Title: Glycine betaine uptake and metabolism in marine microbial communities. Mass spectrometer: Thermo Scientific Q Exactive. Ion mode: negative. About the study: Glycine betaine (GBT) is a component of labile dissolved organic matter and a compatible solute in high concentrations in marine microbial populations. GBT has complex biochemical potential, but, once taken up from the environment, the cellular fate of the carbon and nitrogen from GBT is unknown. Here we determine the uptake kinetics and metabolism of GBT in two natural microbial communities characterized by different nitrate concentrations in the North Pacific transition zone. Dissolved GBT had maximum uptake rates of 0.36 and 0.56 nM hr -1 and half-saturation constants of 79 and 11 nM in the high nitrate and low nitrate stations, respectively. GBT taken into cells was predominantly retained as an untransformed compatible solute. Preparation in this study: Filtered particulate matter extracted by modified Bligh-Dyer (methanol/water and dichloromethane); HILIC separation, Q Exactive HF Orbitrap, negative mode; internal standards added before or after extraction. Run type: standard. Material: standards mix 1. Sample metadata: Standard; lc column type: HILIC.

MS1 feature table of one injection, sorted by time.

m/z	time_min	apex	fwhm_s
60.947	11.39	2.0e5	12
170.042	11.39	1.3e5	9
214.081	11.39	1.2e5	37
852.145	11.40	4.0e5	16
61.998	11.40	2.3e5	7
100.039	11.40	1.1e5	11
194.042	11.42	1.2e5	10
289.124	11.44	4.2e5	13
410.564	11.44	1.8e5	19
111.044	11.44	1.7e5	14
155.065	11.44	1.0e5	8
129.091	11.47	1.8e5	38
105.045	11.48	6.8e5	5
118.040	11.48	6.4e5	5
92.024	11.48	6.3e5	6
134.035	11.48	5.9e5	5
159.067	11.48	5.7e5	6
123.055	11.48	5.7e5	4
150.066	11.48	5.3e5	5
122.035	11.48	5.0e5	4
133.051	11.48	5.0e5	6
186.078	11.48	4.7e5	9
81.045	11.48	4.4e5	5
82.029	11.48	4.1e5	4
147.067	11.48	4.1e5	11
107.024	11.48	4.0e5	6
162.067	11.48	3.8e5	5
108.019	11.48	3.8e5	6
95.024	11.48	3.1e5	9
146.071	11.48	3.0e5	6
189.078	11.48	3.0e5	14
138.066	11.48	2.8e5	12
134.071	11.48	2.8e5	5
172.062	11.48	2.7e5	12
198.078	11.48	2.5e5	13
161.045	11.48	2.3e5	7
99.019	11.48	2.2e5	22
121.040	11.48	2.1e5	12
144.056	11.48	1.9e5	21
94.029	11.48	1.8e5	5
332.072	11.48	9.5e4	5
175.062	11.50	3.3e5	7
114.935	11.50	2.9e5	11
143.556	11.50	2.3e5	12
310.103	11.50	2.0e5	11
310.090	11.51	1.8e5	12
61.017	11.53	5.8e5	16
61.027	11.53	3.5e5	30
133.984	11.53	1.7e5	15
61.011	11.53	1.5e5	11
72.008	11.53	1.1e5	7
76.969	11.54	1.2e5	14
171.067	11.57	3.6e5	5
256.096	11.57	2.7e5	13
177.078	11.57	1.8e5	6
188.954	11.57	1.2e5	31
60.967	11.59	5.6e5	15
197.022	11.59	2.4e5	12
107.933	11.59	1.1e5	11
118.050	11.61	5.7e5	11
60.957	11.61	3.6e5	90
101.023	11.61	1.5e5	19
61.008	11.62	1.9e5	21
272.924	11.62	9.6e4	16
222.914	11.62	8.8e4	4
115.003	11.64	1.1e5	8
61.027	11.65	3.3e5	20
158.007	11.65	2.4e5	32
215.074	11.65	1.7e5	56
78.958	11.65	1.2e5	16
280.906	11.65	1.1e5	26
114.935	11.67	2.6e5	7
167.043	11.67	1.5e5	10
199.170	11.67	1.3e5	13
61.004	11.68	6.3e5	3
60.947	11.68	2.9e5	122
61.036	11.68	2.3e5	6
89.023	11.68	1.2e5	7
228.008	11.71	1.8e5	26
225.034	11.73	1.3e5	6
131.045	11.74	6.1e5	9
87.008	11.76	1.7e5	17
129.055	11.76	1.6e5	45
222.915	11.76	1.4e5	6
190.974	11.77	1.5e5	30
228.004	11.79	2.1e5	55
238.949	11.79	1.3e5	37
60.869	11.81	6.7e5	5
131.045	11.81	6.4e5	8
114.935	11.81	2.4e5	7
255.032	11.81	1.6e5	17
190.060	11.82	9.7e4	9
210.059	11.84	1.7e5	48
138.019	11.84	1.3e5	12
144.066	11.85	3.2e5	11
766.109	11.85	3.1e5	10
363.079	11.85	1.9e5	16
88.003	11.85	1.3e5	52
393.536	11.85	1.3e5	9
74.024	11.85	1.2e5	5
100.039	11.85	1.2e5	13
128.034	11.87	5.5e5	12
404.105	11.87	2.3e5	12
170.045	11.87	1.9e5	11
249.970	11.87	1.3e5	12
157.086	11.87	1.0e5	9
61.036	11.88	2.3e5	23
363.091	11.90	2.2e5	14
210.038	11.90	1.4e5	9
107.933	11.91	1.3e5	9
115.003	11.93	1.1e5	10
185.082	11.93	1.1e5	8
143.070	11.93	9.8e4	18
121.051	11.96	6.1e5	5
175.062	11.96	5.4e5	5
105.045	11.96	5.4e5	6
171.067	11.96	5.4e5	6
120.056	11.96	5.3e5	6
66.009	11.96	5.0e5	7
81.045	11.96	4.9e5	6
123.055	11.96	4.8e5	4
133.051	11.96	4.7e5	5
82.040	11.96	4.6e5	5
110.035	11.96	4.5e5	4
138.066	11.96	4.4e5	3
159.067	11.96	4.3e5	6
130.040	11.96	4.3e5	8
86.024	11.96	4.2e5	5
107.024	11.96	4.2e5	6
122.035	11.96	4.0e5	5
111.055	11.96	3.9e5	6
118.040	11.96	3.7e5	9
177.078	11.96	3.4e5	3
189.078	11.96	3.2e5	9
173.083	11.96	3.2e5	4
162.067	11.96	3.1e5	6
161.046	11.96	2.8e5	6
60.974	11.96	2.5e5	26
97.040	11.96	2.5e5	5
96.008	11.96	2.4e5	20
187.062	11.96	2.3e5	5
111.019	11.96	2.3e5	8
144.056	11.96	2.1e5	7
198.078	11.96	1.9e5	5
96.056	11.96	1.8e5	8
113.035	11.96	1.3e5	6
222.915	11.98	1.6e5	11
198.956	11.98	1.3e5	6
129.091	11.99	1.8e5	29
61.002	12.01	6.1e5	5
206.952	12.01	1.5e5	23
133.984	12.01	1.5e5	14
214.080	12.02	1.5e5	45
61.027	12.04	3.7e5	23
61.010	12.04	1.9e5	10
80.011	12.04	1.8e5	83
61.998	12.05	2.3e5	7
112.998	12.05	1.9e5	34
154.061	12.05	1.4e5	7
284.268	12.05	1.2e5	11
60.957	12.07	3.4e5	28
63.999	12.07	1.6e5	7
328.046	12.08	1.5e5	6
350.028	12.10	1.6e5	5
328.059	12.10	1.3e5	13
92.024	12.11	5.5e5	5
157.051	12.11	5.1e5	5
136.051	12.11	5.0e5	6
171.067	12.11	4.8e5	5
131.035	12.11	4.6e5	7
122.035	12.11	4.5e5	5
159.067	12.11	4.2e5	5
118.040	12.11	3.8e5	6
124.051	12.11	3.2e5	4
133.051	12.11	2.7e5	7
138.066	12.11	2.2e5	6
99.019	12.11	2.2e5	5
125.035	12.11	1.9e5	6
149.046	12.11	1.9e5	6
144.056	12.11	1.9e5	6
172.062	12.11	1.6e5	4
163.062	12.13	6.2e5	5
120.056	12.13	5.8e5	8
130.040	12.13	5.0e5	9
123.055	12.13	4.9e5	5
81.045	12.13	4.5e5	5
102.055	12.13	4.3e5	13
150.066	12.13	4.3e5	5
82.029	12.13	4.3e5	5
95.024	12.13	3.8e5	9
186.078	12.13	3.7e5	7
114.935	12.13	3.5e5	15
107.024	12.13	3.4e5	4
104.034	12.13	3.2e5	12
147.067	12.13	3.1e5	5
65.997	12.13	2.6e5	7
110.035	12.13	2.6e5	5
121.040	12.13	1.9e5	5
184.937	12.13	1.9e5	27
114.019	12.13	1.8e5	37
97.040	12.13	1.8e5	11
123.901	12.13	1.7e5	51
144.014	12.13	1.3e5	8
152.534	12.13	1.2e5	9
187.062	12.13	9.9e4	8
249.970	12.17	1.5e5	6
186.025	12.21	1.7e5	9
61.004	12.22	4.9e5	5
60.979	12.22	3.4e5	31
60.978	12.22	2.2e5	18
168.027	12.22	1.6e5	11
222.915	12.22	1.1e5	6
60.870	12.24	5.8e5	12
132.983	12.24	5.0e5	80
61.010	12.24	2.0e5	9
103.003	12.25	1.4e5	14
61.027	12.27	3.2e5	19
72.008	12.27	1.8e5	7
110.984	12.27	1.4e5	21
60.967	12.28	3.9e5	8
129.055	12.28	1.4e5	23
114.935	12.31	3.9e5	10
74.024	12.31	2.5e5	15
87.008	12.31	1.4e5	41
85.028	12.31	1.4e5	12
236.003	12.31	1.1e5	7
112.039	12.33	5.9e5	13
61.036	12.33	2.5e5	22
375.042	12.33	1.3e5	14
115.003	12.33	1.2e5	5
96.969	12.34	5.8e5	19
163.062	12.34	4.8e5	10
176.026	12.34	2.8e5	18
61.998	12.34	2.1e5	8
100.039	12.34	1.5e5	9
196.022	12.34	1.5e5	8
214.021	12.34	1.0e5	5
136.051	12.36	4.7e5	5
147.067	12.36	2.8e5	15
177.078	12.36	2.1e5	12
173.083	12.36	1.9e5	10
147.029	12.37	2.7e5	16
215.074	12.39	1.5e5	47
263.097	12.39	1.3e5	15
245.087	12.40	5.1e5	14
96.008	12.40	1.2e5	13
343.064	12.42	2.9e5	12
88.039	12.42	2.2e5	12
221.999	12.42	1.5e5	17
107.933	12.42	1.0e5	10
61.004	12.43	3.3e5	6
228.000	12.43	1.8e5	8
123.901	12.43	1.3e5	12
172.010	12.43	1.1e5	10
82.029	12.45	5.9e5	5
136.051	12.45	5.8e5	3
92.024	12.45	4.8e5	6
122.035	12.45	4.8e5	5
159.067	12.45	4.1e5	5
123.055	12.45	4.1e5	6
134.035	12.45	4.0e5	9
81.045	12.45	4.0e5	5
107.024	12.45	3.2e5	9
108.019	12.45	3.1e5	8
133.051	12.45	2.9e5	11
124.051	12.45	2.9e5	12
110.035	12.45	2.8e5	12
99.019	12.45	2.6e5	4
138.066	12.45	2.6e5	12
78.958	12.45	2.5e5	13
144.056	12.45	2.0e5	7
146.035	12.45	1.6e5	10
202.073	12.45	1.2e5	10
60.870	12.46	6.5e5	12
171.067	12.46	5.5e5	5
131.035	12.46	5.1e5	6
105.045	12.46	4.9e5	10
121.051	12.46	4.7e5	17
118.040	12.46	4.4e5	10
157.051	12.46	4.3e5	11
189.078	12.46	2.5e5	13
121.040	12.46	1.3e5	16
210.059	12.46	1.2e5	6
227.202	12.48	1.2e5	5
118.008	12.48	8.3e4	5
60.967	12.49	3.8e5	11
214.080	12.51	1.2e5	16
117.928	12.51	1.2e5	23
331.000	12.52	1.0e5	8
61.004	12.54	2.1e5	6
63.999	12.54	1.8e5	17
112.998	12.54	1.6e5	32
73.028	12.55	4.7e5	32
61.027	12.55	3.9e5	17
133.984	12.55	1.6e5	22
228.004	12.57	2.4e5	6
256.947	12.58	1.3e5	9
137.940	12.60	5.3e5	63
60.957	12.60	2.9e5	6
114.019	12.60	1.4e5	13
85.028	12.61	2.1e5	16
177.078	12.61	1.8e5	12
171.138	12.61	1.5e5	53
216.089	12.61	1.1e5	7
94.992	12.63	4.2e5	34
156.942	12.63	3.1e5	20
60.870	12.65	5.9e5	28
114.935	12.65	2.6e5	9
72.008	12.65	1.3e5	5
198.956	12.65	1.2e5	11
89.023	12.65	1.1e5	7
103.998	12.66	6.2e5	128
109.941	12.66	1.6e5	56
96.008	12.66	1.4e5	18
280.906	12.68	2.2e5	14
88.003	12.68	1.9e5	16
138.019	12.68	1.4e5	21
118.008	12.68	9.9e4	11
60.967	12.69	6.5e5	5
92.024	12.71	4.8e5	23
66.009	12.71	4.2e5	8
148.961	12.71	3.3e5	92
121.040	12.71	2.1e5	13
99.019	12.71	2.1e5	8
189.078	12.71	1.8e5	19
202.073	12.71	1.1e5	10
148.051	12.72	4.2e5	18
60.973	12.72	2.1e5	56
403.556	12.72	1.1e5	10
61.010	12.74	2.0e5	18
171.067	12.75	5.0e5	6
130.040	12.75	4.9e5	6
120.056	12.75	4.5e5	16
173.046	12.75	2.2e5	12
214.933	12.75	1.4e5	22
114.935	12.77	3.0e5	7
184.937	12.77	2.9e5	23
63.999	12.77	1.8e5	12
61.036	12.79	2.4e5	13
289.030	12.79	2.2e5	9
134.981	12.79	1.8e5	83
115.002	12.79	9.7e4	4
307.028	12.80	1.1e5	6
60.957	12.85	3.4e5	56
114.935	12.85	3.3e5	7
60.974	12.85	2.0e5	7
198.956	12.85	1.5e5	19
94.992	12.86	4.3e5	6
60.967	12.88	5.3e5	6
239.017	12.88	3.8e5	13
135.050	12.88	8.5e4	7
88.003	12.91	1.4e5	13
103.003	12.92	6.0e5	14
94.992	12.92	4.5e5	6
71.013	12.92	2.6e5	21
228.001	12.92	2.1e5	70
166.014	12.92	1.5e5	16
129.091	12.92	1.3e5	19
100.039	12.92	1.1e5	5
112.998	12.94	1.3e5	7
122.024	12.96	6.0e5	17
271.105	12.96	3.2e5	10
249.970	12.96	1.7e5	35
221.972	12.97	6.1e5	15
61.027	12.97	3.5e5	14
60.978	12.97	2.1e5	16
129.055	12.99	1.4e5	23
114.935	13.00	3.0e5	14
107.933	13.00	1.4e5	24
87.008	13.02	1.2e5	18
131.035	13.03	4.1e5	14
107.043	13.03	2.7e5	15
191.975	13.05	9.8e4	7
89.023	13.06	1.6e5	19
85.028	13.06	1.1e5	10
118.040	13.08	3.3e5	9
162.067	13.08	2.2e5	9
144.056	13.08	1.5e5	12
171.138	13.09	1.4e5	5
91.029	13.11	5.9e5	9
65.013	13.11	4.1e5	7
246.930	13.11	1.7e5	52
112.998	13.11	1.3e5	17
199.170	13.11	1.3e5	41
136.051	13.13	5.8e5	4
148.051	13.13	3.9e5	13
92.024	13.13	3.9e5	7
134.035	13.13	3.1e5	9
124.051	13.13	2.7e5	9
159.067	13.13	2.5e5	10
82.040	13.13	2.3e5	18
189.078	13.13	2.0e5	11
107.024	13.13	2.0e5	7
147.067	13.13	2.0e5	17
111.055	13.13	1.9e5	6
80.011	13.13	1.8e5	18
186.078	13.13	1.8e5	19
110.035	13.13	1.6e5	11
125.035	13.13	1.5e5	6
99.019	13.13	1.5e5	6
